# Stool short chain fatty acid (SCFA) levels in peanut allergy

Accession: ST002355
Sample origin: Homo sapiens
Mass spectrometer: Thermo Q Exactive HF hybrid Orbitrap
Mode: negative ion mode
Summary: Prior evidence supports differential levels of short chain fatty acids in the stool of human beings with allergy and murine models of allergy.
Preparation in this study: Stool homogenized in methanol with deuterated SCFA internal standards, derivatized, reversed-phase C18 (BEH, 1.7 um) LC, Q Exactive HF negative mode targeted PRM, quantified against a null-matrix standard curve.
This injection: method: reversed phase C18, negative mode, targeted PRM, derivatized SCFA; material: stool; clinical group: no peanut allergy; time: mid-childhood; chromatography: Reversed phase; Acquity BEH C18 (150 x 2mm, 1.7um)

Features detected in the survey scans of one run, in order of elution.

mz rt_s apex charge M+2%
292.9089 264 1.1e4 - -
308.8748 264 6.9e3 - -
185.8775 264 6.1e3 - -
218.8655 265 1.3e4 - -
248.8997 265 9.3e3 - -
341.0891 265 8.4e3 - -
213.1036 265 6.9e3 - -
301.9342 265 1.2e4 - -
242.8870 265 8.1e3 - -
492.8057 265 7.3e3 - -
155.8732 265 7.3e3 - -
336.8907 265 6.9e3 - -
198.8078 265 6.7e3 - -
207.9853 265 1.7e4 - -
174.8281 265 8.2e3 - -
207.8898 265 8.1e3 - -
200.9326 265 7.3e3 - -
211.9076 265 6.8e3 - -
243.8780 265 6.7e3 - -
201.8015 266 2.6e4 - -
312.0838 266 1.5e4 - -
343.8671 266 2.4e4 - -
354.8957 266 6.9e3 - -
203.8790 266 6.9e3 - -
200.8894 266 6.8e3 - -
237.9245 266 1.9e4 - -
488.8287 266 1.8e4 - -
359.8526 266 8.6e3 - -
197.0425 266 8.4e3 - -
259.9095 267 7.6e3 - -
333.9294 267 6.9e3 - -
377.8577 267 6.6e3 - -
282.9535 267 2.5e4 - -
216.9368 267 1.1e4 - -
176.9513 267 9.2e3 - -
191.9307 267 8.6e3 - -
200.9190 267 7.2e3 - -
341.0040 267 7.2e3 - -
259.9337 267 6.7e3 - -
161.9248 267 6.6e3 - -
433.8714 267 1.2e4 - -
167.0553 267 7.5e3 - -
181.9312 267 7.3e3 - -
369.8611 268 8.5e3 - -
313.8720 268 6.1e3 - -
276.9916 268 9.8e3 - -
259.8822 268 1.1e4 - -
344.9790 268 8.4e3 - -
295.1047 268 1.8e4 - -
354.8580 268 7.5e3 - -
191.0192 269 1.3e4 - -
156.9243 269 9.9e3 - -
156.9148 269 9.5e3 - -
197.9396 269 8.7e3 - -
163.0392 269 6.9e3 - -
202.9968 269 6.7e3 - -
236.9439 269 6.7e3 - -
375.8623 269 6.4e3 - -
336.8907 269 6.0e3 - -
154.0136 269 9.0e3 - -
320.9037 269 8.7e3 - -
379.8394 269 7.1e3 - -
411.8548 269 6.7e3 - -
339.9082 269 2.3e4 - -
199.8505 269 1.0e4 - -
174.9967 269 9.3e3 - -
320.1000 269 8.7e3 - -
236.9119 269 8.4e3 - -
285.9268 269 7.8e3 - -
330.8388 269 6.8e3 - -
236.8572 269 6.5e3 - -
225.0073 269 1.3e4 - -
205.8919 269 8.4e3 - -
345.8642 269 7.1e3 - -
247.8851 269 6.8e3 - -
249.0191 269 6.6e3 - -
199.9357 269 6.0e3 - -
259.9095 270 8.2e3 - -
273.8845 270 7.2e3 - -
247.9623 270 6.8e3 - -
185.0812 270 6.5e3 - -
253.9035 270 6.3e3 - -
289.0237 270 2.5e4 - -
206.8397 270 2.5e4 - -
171.0266 270 8.6e3 - -
266.8507 270 7.0e3 - -
383.8571 270 6.7e3 - -
207.8773 270 1.8e4 - -
172.8671 270 9.0e3 - -
276.8794 270 7.5e3 - -
213.1036 270 7.2e3 - -
205.7864 270 7.1e3 - -
167.0552 270 6.2e3 - -
242.8744 271 9.8e3 - -
154.8975 271 7.8e3 - -
248.9185 271 7.3e3 - -
214.0482 271 7.4e3 - -
369.8611 271 6.4e3 - -
179.8915 271 8.1e3 - -
254.9896 271 6.7e3 - -
266.9239 271 6.4e3 - -
289.8902 271 7.5e3 - -
206.8426 272 1.3e4 - -
191.9302 272 8.0e3 - -
188.9509 272 6.8e3 - -
161.9248 272 6.5e3 - -
236.1037 272 6.3e3 - -
317.0064 272 6.2e3 - -
161.8489 272 1.8e4 - -
177.8647 272 1.2e4 - -
207.8898 272 7.3e3 - -
209.9289 272 7.2e3 - -
452.9231 272 6.0e3 - -
277.9366 272 8.7e3 - -
174.9288 272 6.7e3 - -
297.8460 272 6.2e3 - -
191.9302 273 8.6e3 - -
416.8470 273 6.7e3 - -
249.9419 273 9.3e3 - -
187.0968 273 8.2e3 - -
242.8870 273 6.9e3 - -
211.9920 273 6.7e3 - -
227.9664 273 6.2e3 - -
353.8569 273 8.6e3 - -
198.8942 273 7.6e3 - -
342.0943 274 1.0e4 - -
210.8337 274 1.0e4 - -
363.8694 274 7.4e3 - -
264.9093 274 7.0e3 - -
303.9319 274 6.6e3 - -
276.9218 274 6.2e3 - -
180.8612 274 5.9e3 - -
222.9058 274 5.9e3 - -
344.8219 274 1.3e4 - -
429.8596 274 7.0e3 - -
174.8632 274 6.6e3 - -
285.9268 274 6.2e3 - -
266.9239 274 6.6e3 - -
298.9401 274 6.1e3 - -
256.8219 275 9.7e3 - -
200.8802 275 7.6e3 - -
438.2295 275 6.2e3 - -
293.0611 275 1.5e4 - -
174.8282 275 8.1e3 - -
262.8958 275 6.0e3 - -
323.9006 275 7.5e3 - -
203.8790 275 6.1e3 - -
470.2522 276 2.0e4 - -
292.0689 276 1.2e4 - -
344.9791 276 7.5e3 - -
202.9968 276 6.8e3 - -
301.8046 276 6.5e3 - -
205.7867 276 8.3e3 - -
188.9509 276 8.0e3 - -
175.9410 276 7.7e3 - -
166.9070 276 7.6e3 - -
187.0969 276 6.0e3 - -
239.1226 276 7.2e3 - -
247.9623 276 6.5e3 - -
193.8150 276 1.4e4 - -
194.9325 276 8.4e3 - -
200.8895 276 6.7e3 - -
182.9879 276 6.7e3 - -
219.0082 276 6.0e3 - -
353.8565 277 1.2e4 - -
173.9438 277 8.4e3 - -
156.9148 277 8.1e3 - -
217.8720 277 7.9e3 - -
243.8781 277 7.8e3 - -
163.0392 277 7.2e3 - -
228.8970 277 6.2e3 - -
208.8366 277 2.3e4 - -
157.9303 277 8.5e3 - -
276.9917 277 7.8e3 - -
174.9288 277 6.7e3 - -
341.0041 277 6.5e3 - -
261.8796 278 8.9e3 - -
310.1158 278 8.2e3 - -
197.0425 278 8.1e3 - -
172.0275 278 6.5e3 - -
207.9854 278 1.4e4 - -
373.1155 278 1.1e4 - -
228.9633 278 8.6e3 - -
174.8280 278 7.8e3 - -
176.8165 278 7.3e3 - -
245.1604 278 6.9e3 - -
200.9975 278 6.9e3 - -
234.8557 278 6.4e3 - -
297.8460 278 6.0e3 - -
159.9809 278 1.0e4 - -
221.0038 278 8.4e3 - -
252.8832 278 6.7e3 - -
310.8872 278 7.5e3 - -
209.9290 278 5.8e3 - -
172.8312 279 8.1e3 - -
276.8794 279 7.2e3 - -
177.1285 279 1.1e4 - -
353.8567 279 9.7e3 - -
174.8274 279 6.6e3 - -
181.8382 279 1.0e4 - -
185.0271 279 8.2e3 - -
418.8460 279 7.6e3 - -
249.0191 279 7.2e3 - -
416.8468 279 7.2e3 - -
242.8743 279 8.4e3 - -
327.8593 279 6.6e3 - -
202.9968 279 6.4e3 - -
217.0126 279 5.8e3 - -
403.8784 280 1.5e4 - -
198.9220 280 1.1e4 - -
299.0160 280 8.2e3 - -
259.9338 280 6.8e3 - -
227.9664 280 6.5e3 - -
342.0943 280 8.6e3 - -
266.8507 280 8.1e3 - -
207.8898 280 7.5e3 - -
171.0266 280 6.7e3 - -
383.8569 280 6.3e3 - -
174.8282 280 6.9e3 - -
380.1578 280 6.6e3 - -
269.9816 280 6.0e3 - -
345.8642 280 8.0e3 - -
264.9093 280 6.8e3 - -
354.8581 280 6.1e3 - -
231.8630 280 5.9e3 - -
191.9308 281 6.9e3 - -
252.9955 281 6.3e3 - -
207.8773 281 1.5e4 - -
154.0136 281 7.4e3 - -
245.1603 281 7.4e3 - -
247.9623 281 6.0e3 - -
252.8833 281 7.3e3 - -
248.9185 281 6.3e3 - -
253.8266 281 1.0e4 - -
363.8694 281 8.9e3 - -
236.9118 281 7.4e3 - -
227.9664 281 7.0e3 - -
387.8339 281 6.9e3 - -
255.8816 281 6.6e3 - -
369.9057 282 7.0e3 - -
180.9227 282 1.4e4 - -
425.1319 282 6.7e3 - -
163.0392 282 6.0e3 - -
254.0974 282 1.7e4 - -
318.8748 282 8.0e3 - -
355.8936 282 7.7e3 - -
222.8988 282 5.8e3 - -
236.8870 283 7.2e3 - -
154.8975 283 6.8e3 - -
441.0130 283 6.2e3 - -
283.9541 283 1.1e4 - -
207.7825 283 6.8e3 - -
251.0784 283 1.2e4 - -
359.8712 283 7.5e3 - -
191.9305 283 6.2e3 - -
317.0065 284 8.5e3 - -
259.9337 284 7.8e3 - -
232.8585 284 6.5e3 - -
427.1470 285 1.6e4 - -
353.8559 285 9.1e3 - -
174.8279 285 8.4e3 - -
214.0482 285 8.1e3 - -
156.9148 285 7.9e3 - -
261.8797 285 7.4e3 - -
327.8592 285 6.1e3 - -
418.8459 285 6.6e3 - -
154.8975 286 7.6e3 - -
219.0082 286 7.6e3 - -
242.8871 286 8.1e3 - -
195.9270 286 6.8e3 - -
221.0038 286 7.2e3 - -
209.9289 286 6.9e3 - -
191.8671 286 6.8e3 - -
180.9227 286 1.9e4 - -
429.8597 286 8.1e3 - -
354.8580 286 6.9e3 - -
233.1222 287 1.1e4 - -
194.9324 287 6.8e3 - -
353.8565 287 1.1e4 - -
174.8278 287 7.4e3 - -
202.9968 287 6.6e3 - -
199.9357 287 6.6e3 - -
200.8894 287 6.1e3 - -
207.8770 287 1.4e4 - -
267.8869 287 9.0e3 - -
344.9790 287 7.9e3 - -
207.7830 287 6.5e3 - -
174.9288 287 6.0e3 - -
277.9366 288 7.1e3 - -
323.9006 288 6.7e3 - -
319.8875 288 6.1e3 - -
174.8279 288 8.6e3 - -
315.8333 288 6.9e3 - -
285.9267 288 6.6e3 - -
159.8859 288 6.0e3 - -
326.9036 288 9.1e3 - -
305.9178 289 1.1e4 - -
276.9916 289 8.1e3 - -
173.9955 289 6.1e3 - -
268.0575 289 1.5e4 - -
225.0707 289 8.4e3 - -
323.0135 289 7.6e3 - -
265.9507 289 7.2e3 - -
372.9029 289 6.2e3 - -
320.9037 290 8.8e3 - -
416.8469 290 6.3e3 - -
218.9882 290 5.9e3 - -
245.1603 290 9.9e3 - -
239.1226 290 8.5e3 - -
418.8459 290 6.7e3 - -
243.8779 290 6.0e3 - -
345.8642 290 7.7e3 - -
240.9106 290 7.6e3 - -
342.0943 290 7.0e3 - -
366.8697 290 6.4e3 - -
341.0042 290 6.2e3 - -
302.9909 290 6.3e3 - -
315.1100 291 1.0e4 - -
327.8594 291 6.3e3 - -
261.8132 291 6.8e3 - -
273.8845 291 6.1e3 - -
182.9765 291 6.0e3 - -
263.8493 291 6.0e3 - -
298.9400 291 6.5e3 - -
161.9248 291 6.0e3 - -
249.9419 292 7.6e3 - -
234.9291 292 7.5e3 - -
174.8280 292 6.9e3 - -
185.0812 292 7.6e3 - -
296.0887 292 6.8e3 - -
194.9324 292 6.9e3 - -
207.7830 292 6.1e3 - -
368.8895 292 6.0e3 - -
207.8770 292 1.5e4 - -
197.0562 292 6.2e3 - -
181.8382 292 6.0e3 - -
205.7867 292 6.0e3 - -
204.9925 292 5.9e3 - -
248.9185 293 6.7e3 - -
346.8018 293 6.1e3 - -
227.9010 293 7.2e3 - -
202.9968 293 6.8e3 - -
272.8989 293 9.8e3 - -
191.0180 293 9.5e3 - -
220.8487 293 7.1e3 - -
174.8277 293 6.9e3 - -
217.0125 293 6.6e3 - -
355.8553 293 6.0e3 - -
301.8045 293 6.0e3 - -
351.9007 294 6.7e3 - -
197.0425 294 7.6e3 - -
200.9327 294 6.1e3 - -
187.0063 294 6.4e3 - -
207.0081 294 6.2e3 - -
199.8505 294 6.0e3 - -
181.9312 294 6.0e3 - -
252.8833 294 5.9e3 - -
157.9303 295 6.7e3 - -
186.8920 295 6.3e3 - -
369.8611 295 6.3e3 - -
272.9248 295 8.9e3 - -
194.9052 295 8.3e3 - -
266.8507 295 7.5e3 - -
222.9107 295 6.7e3 - -
330.8388 295 6.4e3 - -
354.8580 295 6.7e3 - -
199.9357 295 6.6e3 - -
174.9966 296 9.3e3 - -
359.8712 296 5.9e3 - -
261.8797 296 7.9e3 - -
205.8920 296 6.5e3 - -
387.8339 296 6.4e3 - -
308.8901 296 6.3e3 - -
229.9008 296 6.2e3 - -
362.9408 296 6.1e3 - -
227.9664 296 8.0e3 - -
174.8280 297 8.0e3 - -
492.8056 297 6.3e3 - -
191.9309 297 6.3e3 - -
446.7660 297 6.2e3 - -
209.9289 297 6.5e3 - -
418.8460 297 6.4e3 - -
175.9409 297 6.0e3 - -
252.8834 297 6.3e3 - -
236.1036 297 1.5e4 - -
207.8773 297 1.4e4 - -
205.7868 297 6.6e3 - -
207.7830 297 6.0e3 - -
259.0361 298 1.6e4 - -
222.0516 298 1.1e4 - -
202.9968 298 7.4e3 - -
278.8533 298 6.3e3 - -
261.8797 298 6.5e3 - -
174.8631 298 6.4e3 - -
316.8488 298 8.3e3 - -
186.1129 298 7.8e3 - -
265.9507 298 6.6e3 - -
163.0392 298 6.0e3 - -
207.9853 299 1.3e4 - -
374.9067 299 8.1e3 - -
